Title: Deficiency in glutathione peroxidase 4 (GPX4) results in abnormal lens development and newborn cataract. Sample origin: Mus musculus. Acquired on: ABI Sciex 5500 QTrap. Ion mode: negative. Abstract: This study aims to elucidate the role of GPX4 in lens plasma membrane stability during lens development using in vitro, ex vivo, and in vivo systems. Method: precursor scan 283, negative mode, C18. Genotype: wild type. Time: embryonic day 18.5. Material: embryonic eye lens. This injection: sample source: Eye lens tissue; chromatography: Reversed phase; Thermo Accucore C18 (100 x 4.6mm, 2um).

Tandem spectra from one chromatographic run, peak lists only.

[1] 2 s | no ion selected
457.50 [100]

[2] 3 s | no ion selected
430.12 [100]

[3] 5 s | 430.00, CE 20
173.04 [15]
193.02 [46]
265.99 [17]
298.05 [17]
306.03 [41]
321.95 [43]
329.94 [17]
342.07 [35]
349.90 [29]
366.03 [17]
389.89 [47]
409.93 [67]
429.91 [100]
430.32 [27]

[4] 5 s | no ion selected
688.82 [100]

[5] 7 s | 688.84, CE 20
341.13 [42]
384.86 [50]
398.95 [41]
424.91 [50]
432.90 [58]
464.89 [50]
484.81 [37]
488.88 [70]
520.89 [37]
524.99 [63]
564.80 [51]
588.81 [45]
668.80 [100]
688.84 [88]

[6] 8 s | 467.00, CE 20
276.95 [13]
301.00 [14]
303.00 [23]
322.94 [25]
342.97 [33]
346.93 [19]
352.82 [15]
363.00 [17]
370.90 [30]
386.91 [14]
406.89 [23]
426.97 [31]
446.89 [32]
466.89 [100]

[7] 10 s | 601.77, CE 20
245.00 [25]
319.05 [56]
364.95 [46]
388.15 [28]
417.89 [47]
453.93 [44]
481.91 [25]
517.99 [36]
521.95 [28]
541.82 [23]
561.89 [34]
581.86 [59]
583.92 [42]
601.87 [100]

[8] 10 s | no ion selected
429.00 [33]
447.00 [100]
965.50 [17]

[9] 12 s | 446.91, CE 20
283.02 [14]
302.96 [16]
314.92 [18]
321.06 [29]
322.96 [52]
342.96 [18]
346.97 [27]
359.02 [16]
364.81 [25]
366.90 [22]
378.99 [18]
406.87 [36]
426.89 [36]
446.94 [100]

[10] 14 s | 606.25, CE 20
300.93 [100]
308.95 [56]
328.92 [65]
357.24 [31]
376.35 [35]
401.96 [33]
421.98 [41]
471.88 [29]
487.85 [29]
514.83 [37]
525.88 [35]
565.84 [37]
585.97 [46]
605.86 [79]

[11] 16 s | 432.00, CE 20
155.00 [35]
172.12 [32]
175.05 [89]
195.01 [19]
196.99 [23]
219.04 [23]
258.98 [24]
351.91 [19]
371.94 [36]
387.88 [19]
391.90 [32]
411.93 [37]
413.73 [100]
431.92 [92]

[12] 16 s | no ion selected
535.50 [100]

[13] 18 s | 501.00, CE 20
307.10 [16]
317.00 [41]
328.95 [18]
336.94 [34]
356.94 [56]
376.94 [20]
380.90 [19]
396.92 [21]
400.93 [16]
420.93 [18]
440.91 [33]
460.90 [29]
480.90 [27]
500.90 [100]

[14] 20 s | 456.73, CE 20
305.04 [10]
309.00 [7]
312.97 [12]
330.92 [8]
333.00 [12]
352.97 [15]
356.93 [16]
376.95 [19]
388.97 [8]
396.93 [23]
416.90 [31]
436.92 [28]
438.83 [14]
456.91 [100]

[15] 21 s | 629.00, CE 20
350.91 [27]
354.90 [24]
368.96 [24]
373.00 [23]
376.96 [44]
404.85 [51]
424.91 [33]
436.86 [22]
444.94 [48]
476.91 [52]
588.89 [27]
608.92 [40]
610.92 [32]
628.90 [100]

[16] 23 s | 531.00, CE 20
302.96 [15]
316.95 [15]
323.00 [19]
346.98 [24]
366.95 [22]
386.95 [21]
406.94 [23]
430.95 [24]
450.91 [22]
470.91 [19]
490.88 [17]
510.88 [23]
512.91 [20]
530.89 [100]

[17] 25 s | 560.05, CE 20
243.01 [70]
282.98 [35]
303.03 [32]
313.16 [41]
328.09 [27]
334.92 [59]
346.82 [41]
371.96 [38]
375.91 [38]
399.92 [32]
416.00 [43]
455.90 [54]
539.85 [68]
559.83 [100]

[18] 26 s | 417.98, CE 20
165.10 [7]
172.07 [6]
181.00 [100]
244.98 [7]
303.81 [28]
311.94 [13]
314.03 [6]
321.83 [29]
353.83 [12]
357.93 [4]
377.92 [14]
397.99 [8]
399.81 [8]
417.91 [48]

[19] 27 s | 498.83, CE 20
310.95 [19]
325.09 [14]
333.06 [16]
334.95 [15]
352.95 [19]
354.99 [27]
374.93 [15]
398.94 [16]
418.93 [33]
434.75 [23]
438.97 [25]
458.93 [22]
478.90 [30]
498.87 [100]

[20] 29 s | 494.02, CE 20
217.00 [25]
236.98 [21]
297.96 [20]
329.98 [35]
342.00 [17]
369.95 [21]
374.00 [19]
393.92 [35]
413.89 [27]
433.90 [17]
447.95 [19]
453.86 [21]
473.92 [28]
493.90 [100]

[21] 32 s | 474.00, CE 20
175.00 [20]
298.06 [11]
301.01 [12]
309.97 [15]
319.94 [14]
329.98 [41]
349.93 [20]
356.82 [12]
393.92 [30]
413.86 [15]
433.86 [25]
453.85 [18]
455.91 [23]
473.89 [100]

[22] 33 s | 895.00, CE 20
336.93 [40]
362.96 [58]
500.95 [55]
549.03 [40]
550.92 [38]
584.96 [100]
630.83 [47]
670.91 [47]
710.86 [47]
794.83 [40]
810.75 [43]
854.89 [60]
858.62 [47]
894.87 [47]

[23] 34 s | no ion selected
474.50 [100]

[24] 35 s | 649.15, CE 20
307.06 [30]
341.00 [45]
380.92 [37]
404.98 [31]
438.91 [35]
464.92 [36]
484.90 [45]
490.85 [28]
504.96 [41]
508.95 [29]
588.88 [36]
608.81 [32]
628.87 [44]
648.88 [100]

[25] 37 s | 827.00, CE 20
309.04 [27]
333.02 [38]
359.04 [58]
462.91 [24]
498.90 [27]
534.97 [30]
538.92 [29]
584.82 [27]
594.93 [31]
614.90 [26]
642.97 [29]
806.89 [29]
808.80 [35]
826.78 [100]

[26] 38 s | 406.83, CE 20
274.84 [22]
292.88 [47]
302.97 [12]
306.96 [13]
310.89 [46]
322.95 [15]
326.95 [15]
338.95 [13]
342.97 [16]
346.93 [23]
366.92 [34]
386.95 [30]
388.82 [24]
406.90 [100]

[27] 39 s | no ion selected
426.20 [80]
446.36 [100]

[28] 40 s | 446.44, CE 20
188.96 [29]
271.00 [28]
299.02 [23]
302.09 [21]
303.12 [25]
316.99 [32]
320.90 [22]
322.95 [42]
346.84 [100]
348.84 [48]
361.04 [26]
386.98 [40]
406.89 [22]
426.89 [75]

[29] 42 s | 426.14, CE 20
169.05 [22]
172.18 [8]
189.05 [10]
214.12 [9]
297.91 [13]
315.94 [11]
325.95 [11]
341.96 [9]
345.95 [16]
353.78 [12]
366.05 [15]
385.93 [23]
405.88 [19]
425.93 [100]

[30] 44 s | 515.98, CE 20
302.95 [14]
303.98 [17]
306.99 [21]
332.00 [18]
343.05 [20]
347.98 [15]
351.93 [12]
371.98 [27]
375.89 [13]
391.94 [17]
413.75 [12]
475.95 [14]
495.87 [27]
515.91 [100]

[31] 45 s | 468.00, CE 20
172.10 [23]
230.96 [70]
301.85 [17]
319.96 [22]
323.97 [36]
369.89 [31]
371.79 [36]
384.00 [26]
387.89 [24]
399.75 [68]
407.92 [19]
427.90 [33]
447.86 [19]
467.91 [100]

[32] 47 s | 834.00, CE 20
321.08 [53]
392.84 [44]
470.86 [76]
506.05 [53]
506.81 [36]
508.95 [80]
529.90 [42]
549.85 [47]
553.90 [100]
562.95 [36]
582.97 [40]
605.92 [56]
793.85 [84]
813.83 [42]

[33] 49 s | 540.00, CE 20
316.05 [14]
325.20 [19]
329.95 [19]
336.02 [21]
345.95 [15]
361.93 [14]
387.93 [18]
417.91 [15]
439.99 [15]
479.94 [24]
493.83 [26]
499.92 [37]
519.88 [31]
539.90 [100]

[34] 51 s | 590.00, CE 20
292.87 [21]
298.98 [28]
322.00 [41]
387.99 [21]
405.91 [33]
444.97 [20]
449.85 [29]
466.02 [52]
489.98 [31]
509.97 [30]
549.87 [30]
569.91 [25]
571.79 [22]
589.86 [100]

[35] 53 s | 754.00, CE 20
305.12 [68]
309.20 [29]
436.92 [29]
437.91 [32]
445.88 [32]
456.95 [34]
479.86 [29]
510.10 [44]
529.84 [27]
549.89 [76]
607.75 [29]
693.86 [68]
733.85 [31]
753.89 [100]

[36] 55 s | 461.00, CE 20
200.19 [15]
316.90 [24]
332.96 [15]
336.96 [19]
341.03 [20]
353.05 [19]
354.95 [12]
360.99 [23]
373.16 [21]
380.96 [27]
400.91 [25]
420.92 [30]
440.92 [40]
460.93 [100]

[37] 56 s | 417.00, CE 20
272.97 [15]
292.94 [15]
311.03 [12]
312.97 [23]
317.00 [23]
328.97 [13]
332.98 [12]
336.94 [19]
352.84 [50]
356.93 [41]
376.94 [34]
396.93 [36]
398.97 [11]
416.91 [100]

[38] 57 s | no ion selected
576.50 [100]

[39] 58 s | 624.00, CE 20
306.94 [23]
353.95 [18]
359.92 [27]
373.90 [18]
383.03 [45]
391.88 [32]
393.90 [27]
400.04 [23]
543.92 [18]
559.93 [68]
583.95 [45]
603.99 [45]
623.75 [27]
624.07 [100]

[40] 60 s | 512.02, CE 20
254.99 [19]
308.04 [15]
317.94 [21]
327.98 [16]
329.94 [15]
339.07 [21]
348.01 [40]
411.99 [17]
431.94 [23]
451.98 [25]
471.91 [22]
491.88 [44]
493.70 [55]
511.89 [100]

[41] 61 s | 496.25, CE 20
193.04 [41]
198.97 [47]
218.99 [39]
239.02 [60]
304.00 [39]
311.97 [22]
322.98 [30]
332.88 [33]
371.98 [37]
392.98 [28]
393.90 [22]
436.95 [24]
475.89 [53]
495.94 [100]

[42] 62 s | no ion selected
426.36 [100]

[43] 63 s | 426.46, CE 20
177.09 [46]
303.00 [50]
320.98 [28]
322.92 [100]
326.99 [39]
342.86 [46]
346.99 [50]
352.83 [33]
354.81 [37]
358.99 [35]
363.09 [28]
366.94 [81]
386.95 [82]
406.90 [94]

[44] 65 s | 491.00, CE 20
316.93 [9]
326.95 [9]
347.02 [13]
366.92 [26]
376.94 [17]
390.94 [14]
404.92 [10]
406.94 [8]
410.91 [21]
426.90 [8]
430.87 [22]
450.92 [15]
470.95 [28]
490.87 [100]

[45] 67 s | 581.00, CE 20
330.95 [16]
370.94 [23]
377.03 [19]
396.91 [26]
410.92 [21]
416.89 [26]
436.89 [28]
456.96 [22]
460.90 [17]
500.89 [20]
540.91 [23]
560.85 [46]
562.89 [18]
580.87 [100]

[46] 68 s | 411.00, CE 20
116.92 [7]
172.16 [8]
247.06 [9]
263.01 [8]
302.92 [6]
304.99 [10]
307.03 [18]
323.03 [14]
330.94 [15]
350.95 [18]
370.95 [26]
390.92 [37]
410.90 [100]
411.30 [8]

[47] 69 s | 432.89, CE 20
172.09 [53]
214.13 [55]
288.98 [17]
308.97 [25]
328.97 [17]
333.01 [10]
348.94 [11]
353.00 [15]
364.92 [16]
373.02 [18]
392.90 [21]
412.89 [26]
414.74 [28]
432.93 [100]

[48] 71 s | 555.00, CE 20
340.94 [17]
345.00 [18]
370.96 [15]
390.96 [36]
410.90 [36]
430.88 [26]
450.96 [15]
474.93 [23]
486.89 [13]
494.89 [13]
514.87 [18]
534.91 [17]
536.83 [23]
554.89 [100]

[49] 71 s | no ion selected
406.60 [100]

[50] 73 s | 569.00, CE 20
304.88 [17]
336.99 [19]
352.93 [14]
364.93 [48]
384.91 [32]
402.92 [26]
404.90 [30]
408.93 [23]
444.95 [21]
468.89 [20]
508.87 [15]
528.84 [19]
548.85 [27]
568.90 [100]

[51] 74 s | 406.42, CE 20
172.08 [10]
232.98 [14]
274.84 [46]
292.87 [100]
310.89 [79]
318.96 [13]
322.99 [16]
338.90 [10]
346.94 [32]
363.05 [23]
366.94 [29]
370.89 [13]
386.96 [15]
388.82 [17]

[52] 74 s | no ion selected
536.00 [100]

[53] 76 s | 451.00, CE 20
267.06 [16]
306.96 [66]
318.91 [12]
326.93 [54]
346.94 [22]
350.90 [20]
364.88 [15]
370.94 [33]
382.99 [12]
390.89 [30]
410.89 [33]
414.76 [41]
430.93 [29]
450.88 [100]

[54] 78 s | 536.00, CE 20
298.06 [28]
355.98 [32]
367.91 [23]
371.98 [48]
415.97 [25]
431.86 [25]
435.90 [25]
445.90 [27]
455.85 [21]
495.89 [30]
515.90 [22]
517.83 [23]
535.87 [100]
536.08 [27]

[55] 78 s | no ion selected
428.00 [100]

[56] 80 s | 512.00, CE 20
325.20 [15]
327.96 [25]
347.94 [28]
361.99 [15]
363.97 [40]
369.88 [31]
371.92 [17]
405.88 [17]
447.97 [18]
451.91 [33]
471.92 [23]
491.86 [16]
493.75 [25]
511.93 [100]

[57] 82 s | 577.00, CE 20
325.20 [40]
329.01 [24]
347.04 [21]
352.96 [25]
364.95 [22]
372.96 [23]
392.97 [28]
412.92 [30]
432.90 [25]
496.90 [27]
516.88 [27]
536.88 [26]
556.88 [45]
576.88 [100]

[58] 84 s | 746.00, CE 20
327.85 [43]
378.95 [27]
394.01 [27]
418.94 [25]
428.91 [31]
506.88 [47]
521.88 [62]
581.90 [44]
645.88 [36]
647.80 [35]
664.97 [31]
665.85 [39]
725.77 [32]
745.82 [100]

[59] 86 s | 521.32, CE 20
309.05 [41]
313.01 [51]
316.99 [50]
328.94 [44]
334.98 [38]
336.99 [45]
357.00 [85]
376.97 [75]
416.84 [47]
420.92 [40]
440.90 [62]
460.90 [52]
480.89 [44]
500.93 [100]

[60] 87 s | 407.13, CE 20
274.89 [56]
292.87 [88]
302.96 [15]
307.02 [22]
310.90 [35]
318.96 [15]
326.92 [26]
342.96 [10]
346.94 [46]
366.92 [49]
386.93 [39]
388.89 [20]
406.92 [100]
407.35 [12]

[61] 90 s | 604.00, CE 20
212.98 [43]
380.02 [23]
398.10 [19]
500.48 [30]
502.49 [100]
508.01 [19]
543.99 [27]
558.46 [73]
560.49 [77]
562.66 [21]
564.43 [43]
583.95 [44]
585.86 [25]
603.91 [83]

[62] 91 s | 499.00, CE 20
150.87 [55]
151.19 [5]
208.85 [100]
210.93 [12]
266.78 [60]
315.00 [5]
324.71 [6]
325.13 [4]
378.98 [8]
412.87 [5]
438.95 [11]
458.93 [4]
478.89 [6]
498.91 [24]

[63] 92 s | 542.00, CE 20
208.84 [26]
210.86 [100]
212.85 [54]
266.80 [43]
268.86 [28]
270.77 [24]
272.79 [18]
328.75 [29]
357.82 [38]
414.01 [16]
444.64 [33]
500.65 [19]
502.48 [32]
541.86 [19]

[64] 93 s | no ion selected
879.00 [89]
984.00 [100]

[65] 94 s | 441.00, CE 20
150.95 [35]
208.85 [100]
266.79 [74]
267.30 [7]
340.95 [4]
376.93 [2]
380.93 [2]
400.98 [2]
420.87 [17]
440.92 [22]

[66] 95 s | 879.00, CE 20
328.73 [24]
357.80 [17]
448.77 [24]
502.55 [28]
504.54 [46]
531.54 [24]
556.48 [39]
558.50 [72]
560.48 [52]
564.91 [29]
589.54 [28]
647.60 [25]
790.35 [34]
792.23 [100]

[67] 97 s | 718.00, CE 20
208.88 [37]
328.80 [58]
330.82 [61]
388.57 [32]
415.69 [32]
446.65 [87]
456.55 [55]
474.05 [47]
506.55 [32]
514.50 [55]
558.47 [37]
560.41 [32]
560.60 [32]
562.46 [100]

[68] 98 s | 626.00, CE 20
208.85 [59]
212.86 [50]
266.76 [100]
268.81 [53]
315.85 [65]
326.74 [56]
330.69 [59]
442.20 [84]
442.55 [71]
473.85 [57]
500.54 [68]
506.42 [57]
566.45 [46]
580.29 [90]

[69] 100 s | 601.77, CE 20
208.88 [19]
210.85 [22]
211.04 [19]
212.80 [56]
377.85 [29]
381.98 [48]
386.09 [21]
397.91 [40]
416.08 [21]
477.83 [30]
536.13 [52]
544.19 [48]
561.85 [19]
601.87 [100]

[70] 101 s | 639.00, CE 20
199.07 [22]
360.90 [44]
383.01 [26]
388.95 [32]
426.90 [26]
434.97 [30]
438.89 [24]
443.02 [35]
474.92 [38]
518.88 [38]
558.85 [35]
598.81 [59]
618.85 [26]
638.89 [100]

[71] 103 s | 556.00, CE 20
102.92 [46]
203.11 [25]
266.87 [23]
287.02 [23]
332.00 [23]
351.95 [38]
392.00 [35]
439.95 [63]
450.03 [35]
475.96 [50]
495.88 [37]
510.09 [50]
515.86 [38]
556.10 [100]

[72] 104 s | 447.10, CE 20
115.01 [9]
302.99 [6]
322.91 [6]
330.96 [7]
332.95 [6]
338.95 [11]
340.91 [8]
357.01 [7]
366.94 [8]
386.92 [13]
398.91 [7]
407.01 [13]
426.93 [8]
446.98 [100]

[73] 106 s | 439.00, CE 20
104.13 [5]
114.07 [7]
115.00 [19]
275.08 [5]
310.98 [11]
314.95 [11]
333.07 [14]
335.00 [11]
358.92 [6]
371.02 [9]
378.96 [6]
418.92 [12]
420.99 [8]
439.03 [100]

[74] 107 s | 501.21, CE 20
310.94 [7]
317.01 [14]
321.11 [9]
327.16 [16]
337.00 [9]
356.96 [9]
369.12 [8]
420.94 [12]
427.15 [11]
455.13 [81]
457.16 [10]
460.88 [8]
480.93 [8]
501.10 [100]

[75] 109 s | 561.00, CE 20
336.97 [19]
339.03 [21]
356.93 [35]
372.98 [25]
376.91 [47]
384.98 [22]
396.90 [17]
436.88 [21]
440.88 [17]
460.85 [35]
500.90 [22]
520.89 [17]
542.92 [18]
560.91 [100]

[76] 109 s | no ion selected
461.20 [100]

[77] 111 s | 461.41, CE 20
104.28 [14]
186.03 [14]
267.97 [11]
299.09 [14]
317.00 [20]
336.95 [16]
340.98 [17]
357.03 [14]
360.96 [15]
380.90 [12]
400.93 [31]
415.14 [100]
420.96 [21]
440.90 [15]

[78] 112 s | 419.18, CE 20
114.06 [15]
115.02 [100]
116.04 [23]
268.99 [19]
314.97 [12]
318.95 [13]
338.99 [22]
358.97 [29]
373.13 [19]
378.93 [28]
398.89 [20]
400.94 [13]
418.89 [39]
419.07 [60]

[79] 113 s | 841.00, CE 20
315.07 [43]
394.97 [67]
456.94 [47]
464.93 [100]
518.85 [60]
556.88 [47]
598.89 [53]
607.00 [100]
616.85 [47]
636.88 [70]
638.85 [53]
656.82 [93]
820.88 [57]
840.88 [57]

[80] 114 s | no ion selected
455.88 [100]
499.29 [17]

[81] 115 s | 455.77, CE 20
104.01 [22]
157.02 [13]
159.01 [10]
163.04 [9]
171.09 [10]
283.07 [75]
283.45 [13]
311.96 [12]
328.02 [17]
331.96 [10]
375.98 [24]
395.95 [11]
438.10 [13]
455.95 [100]

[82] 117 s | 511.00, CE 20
304.93 [16]
306.95 [18]
322.94 [23]
326.97 [27]
347.01 [33]
366.94 [40]
385.04 [22]
386.94 [33]
410.96 [25]
430.89 [34]
450.88 [24]
470.88 [34]
490.89 [26]
510.93 [100]

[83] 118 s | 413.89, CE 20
130.97 [62]
157.05 [28]
168.98 [30]
172.14 [28]
181.02 [42]
201.01 [36]
234.12 [24]
241.09 [59]
242.26 [27]
308.05 [34]
373.96 [32]
393.96 [30]
413.96 [100]
414.19 [27]

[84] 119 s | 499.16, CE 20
304.96 [17]
314.93 [18]
334.91 [35]
350.94 [21]
354.95 [23]
390.94 [13]
392.91 [17]
394.89 [19]
398.91 [15]
418.96 [20]
438.88 [26]
458.89 [22]
478.92 [28]
498.99 [100]

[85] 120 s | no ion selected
448.00 [52]
456.16 [100]
629.50 [6]

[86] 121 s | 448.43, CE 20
118.98 [13]
283.95 [7]
304.99 [17]
321.03 [10]
325.00 [21]
336.95 [9]
344.95 [12]
347.07 [14]
369.02 [28]
388.88 [14]
408.91 [21]
428.89 [21]
429.09 [9]
448.04 [100]

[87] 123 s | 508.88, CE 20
304.98 [34]
319.03 [30]
324.97 [33]
336.98 [22]
344.95 [19]
354.90 [20]
364.92 [22]
384.99 [22]
388.93 [19]
408.95 [26]
448.88 [50]
468.88 [56]
488.87 [57]
508.89 [100]

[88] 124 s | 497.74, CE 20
258.01 [18]
285.00 [6]
313.98 [15]
325.20 [13]
334.14 [6]
352.00 [8]
356.00 [6]
360.04 [32]
392.99 [100]
413.05 [6]
413.90 [3]
452.00 [4]
497.92 [21]
498.11 [5]

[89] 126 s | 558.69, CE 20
354.99 [29]
366.95 [18]
374.92 [30]
394.94 [25]
414.90 [28]
434.91 [25]
438.96 [19]
454.92 [20]
458.93 [21]
478.86 [25]
498.90 [20]
518.92 [29]
538.87 [38]
558.88 [100]

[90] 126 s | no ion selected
406.60 [50]
448.00 [33]
495.00 [100]

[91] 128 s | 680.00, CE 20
299.09 [30]
303.15 [28]
304.98 [17]
394.11 [18]
455.89 [17]
465.17 [66]
473.18 [49]
479.12 [68]
495.90 [19]
507.23 [40]
535.86 [25]
659.83 [17]
679.86 [27]
680.13 [100]
